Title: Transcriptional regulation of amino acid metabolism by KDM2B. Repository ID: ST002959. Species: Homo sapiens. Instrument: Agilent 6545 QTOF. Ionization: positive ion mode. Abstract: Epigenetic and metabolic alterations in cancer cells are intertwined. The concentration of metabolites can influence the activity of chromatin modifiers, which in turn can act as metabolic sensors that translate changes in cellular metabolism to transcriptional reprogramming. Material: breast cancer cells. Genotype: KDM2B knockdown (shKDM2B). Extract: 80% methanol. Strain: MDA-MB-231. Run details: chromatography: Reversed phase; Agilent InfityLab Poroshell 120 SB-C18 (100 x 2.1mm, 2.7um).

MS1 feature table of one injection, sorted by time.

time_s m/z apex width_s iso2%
61 330.9295 3.4e5 3 -
61 94.1038 3.1e5 9 -
61 300.9729 2.9e5 3 -
61 195.0170 2.8e5 4 -
61 109.0346 2.7e5 3 -
61 216.1368 2.6e5 4 -
61 344.0970 2.5e5 3 -
61 344.9459 2.4e5 3 -
61 348.9406 2.4e5 3 -
61 332.9630 1.9e5 4 -
61 254.0829 1.9e5 3 -
61 235.9456 1.8e5 4 -
61 346.9785 1.7e5 3 -
61 287.9584 1.6e5 3 -
61 330.1165 1.5e5 3 -
61 198.9388 1.5e5 3 -
61 258.9268 1.5e5 3 -
61 400.9373 1.5e5 3 -
62 153.0065 1.2e6 3 -
62 172.9785 9.6e5 4 -
62 88.9905 7.9e5 5 -
62 114.9875 6.7e5 5 -
62 140.9520 6.2e5 5 -
62 125.9861 5.8e5 5 -
62 262.9918 3.9e5 3 -
62 277.9557 3.4e5 5 -
62 158.0120 3.2e5 5 -
62 156.0137 3.1e5 3 -
62 599.1640 1.9e5 3 -
63 268.9598 8.2e5 3 -
63 110.0086 7.8e5 5 -
63 282.9750 5.8e5 3 -
63 305.1470 4.5e5 4 -
63 104.1070 2.9e5 5 -
63 109.5968 1.7e5 5 -
63 171.9911 1.4e5 5 -
63 318.9368 1.3e6 3 -
63 386.9239 1.1e6 3 -
63 522.8989 9.1e5 3 -
63 454.9118 8.3e5 3 -
63 334.9134 7.0e5 3 -
63 402.9012 5.3e5 3 -
63 225.2040 4.6e5 5 -
64 590.8859 9.1e5 3 -
64 658.8725 7.4e5 3 -
64 726.8588 6.7e5 3 -
64 191.0759 6.4e5 5 -
64 170.9573 6.4e5 4 -
64 794.8487 6.2e5 3 -
64 113.1154 5.4e5 9 -
64 156.0765 4.1e5 3 -
64 304.8937 2.8e5 3 -
64 156.9775 2.2e5 3 -
65 492.8817 1.4e6 3 -
65 560.8697 1.4e6 3 -
65 650.8500 1.2e6 3 -
65 600.2828 9.2e5 4 -
65 786.8227 8.9e5 3 -
65 327.0501 3.5e5 3 -
65 259.0632 2.5e5 3 -
65 168.1466 1.3e6 6 -
66 193.1307 1.1e6 5 -
66 152.0315 3.0e5 3 -
66 293.1503 3.0e5 5 -
66 198.9847 2.8e5 3 -
67 186.9114 1.4e6 3 -
67 234.8929 1.2e6 3 -
67 166.9340 6.8e5 3 -
67 246.8671 6.1e5 3 -
67 115.0366 5.2e5 4 -
67 441.2972 4.2e5 5 -
67 182.9017 4.0e5 3 -
67 111.0893 3.6e5 6 -
67 482.7428 1.3e6 2 -
67 124.9374 8.9e5 3 -
67 144.9521 5.1e5 3 -
67 160.9198 2.1e5 2 -
67 347.9953 1.8e5 2 -
68 714.5787 2.8e5 2 -
71 562.5874 6.5e5 3 -
71 288.7678 5.2e5 3 -
71 404.6845 3.9e5 3 -
71 629.5637 2.9e5 2 -
71 627.5665 2.4e5 3 -
71 910.3824 2.3e5 3 -
71 882.3963 2.3e5 3 -
71 738.5057 2.2e5 3 -
71 626.6266 1.5e6 2 -
71 524.7060 1.4e6 3 -
71 348.8338 1.4e6 3 -
71 406.7928 1.2e6 3 -
71 472.6934 1.2e6 4 -
71 234.8932 1.2e6 3 -
71 298.8174 1.2e6 4 -
71 251.1590 1.2e6 3 -
71 624.6299 1.2e6 3 -
71 408.7888 1.2e6 3 -
71 618.5935 1.2e6 3 -
71 414.7340 1.2e6 3 -
71 89.1077 1.1e6 3 -
71 504.6282 1.1e6 4 -
71 156.8771 1.1e6 4 -
71 354.7792 1.1e6 4 -
71 630.5952 1.1e6 4 -
71 554.6452 1.0e6 3 -
71 530.6526 1.0e6 3 -
71 674.5545 9.4e5 2 -
71 734.5109 9.4e5 3 -
71 732.5133 9.3e5 3 -
71 684.5845 9.2e5 2 -
71 526.7037 9.2e5 3 -
71 522.7102 9.0e5 3 -
71 792.4691 8.7e5 2 -
71 292.8717 8.6e5 3 -
71 474.6908 8.5e5 4 -
71 634.5905 8.2e5 3 -
71 468.7447 8.1e5 3 -
71 412.7377 8.0e5 4 -
71 584.6614 8.0e5 3 -
71 582.6653 7.9e5 3 -
71 688.5522 7.9e5 4 -
71 742.5434 7.5e5 2 -
71 790.4725 7.4e5 3 -
71 676.5531 7.3e5 3 -
71 244.8696 7.2e5 3 -
71 788.4759 7.0e5 3 -
71 410.7652 6.8e5 2 -
71 672.5597 6.7e5 3 -
71 580.6696 6.7e5 2 -
71 794.4654 6.7e5 3 -
71 532.6494 6.6e5 4 -
71 470.6956 6.4e5 4 -
71 682.5894 6.4e5 3 -
71 802.4970 6.4e5 2 -
71 642.6241 6.4e5 3 -
71 106.9506 6.2e5 2 -
71 588.6101 6.2e5 4 -
71 612.6036 6.2e5 4 -
71 640.6255 6.2e5 3 -
71 730.5184 6.1e5 3 -
71 590.6070 5.7e5 4 -
71 744.5407 5.3e5 2 -
71 358.7738 5.2e5 3 -
71 736.5072 5.2e5 3 -
71 806.4447 5.1e5 2 -
71 678.5507 4.8e5 2 -
71 686.5801 4.7e5 2 -
71 100.9171 4.7e5 3 -
71 748.5105 4.6e5 3 -
71 540.6798 4.5e5 2 -
71 808.4407 4.4e5 3 -
71 700.5807 4.3e5 3 -
71 648.5663 4.3e5 3 -
71 698.5832 3.9e5 2 -
71 848.4308 3.8e5 4 -
71 646.5715 3.7e5 3 -
71 670.5640 3.7e5 3 -
71 758.5378 3.6e5 3 -
71 704.5261 3.5e5 4 -
71 424.7633 3.5e5 2 -
71 864.4224 3.5e5 3 -
71 818.4709 3.2e5 2 -
71 854.4692 3.2e5 3 -
71 654.6218 2.9e5 4 -
71 866.4182 2.9e5 3 -
71 764.4828 2.8e5 3 -
71 346.7263 2.8e5 3 -
71 702.5748 2.7e5 2 -
71 680.5002 2.6e5 3 -
71 484.7185 2.5e5 2 -
71 538.6836 2.4e5 2 -
71 868.4159 2.3e5 3 -
71 980.3408 2.0e5 3 -
72 356.7761 1.4e6 3 -
72 266.0099 1.4e6 4 -
72 608.5666 1.3e6 4 -
72 186.9115 1.3e6 3 -
72 632.5940 1.2e6 4 -
72 604.5712 1.2e6 4 -
72 512.6803 1.2e6 3 -
72 780.4460 1.2e6 3 -
72 782.4404 1.2e6 4 -
72 486.6569 1.2e6 3 -
72 366.9118 1.1e6 3 -
72 364.9150 1.1e6 3 -
72 506.6261 1.0e6 4 -
72 784.4366 9.7e5 3 -
72 664.5265 9.4e5 4 -
72 271.0395 9.1e5 3 -
72 564.5835 8.9e5 4 -
72 424.8709 8.7e5 3 -
72 690.5539 8.5e5 4 -
72 225.0341 8.1e5 3 -
72 610.5618 7.9e5 4 -
72 338.0494 7.7e5 5 -
72 692.5503 7.5e5 3 -
72 666.5240 7.3e5 4 -
72 328.9976 7.3e5 3 -
72 422.8744 6.5e5 3 -
72 403.9094 6.4e5 3 -
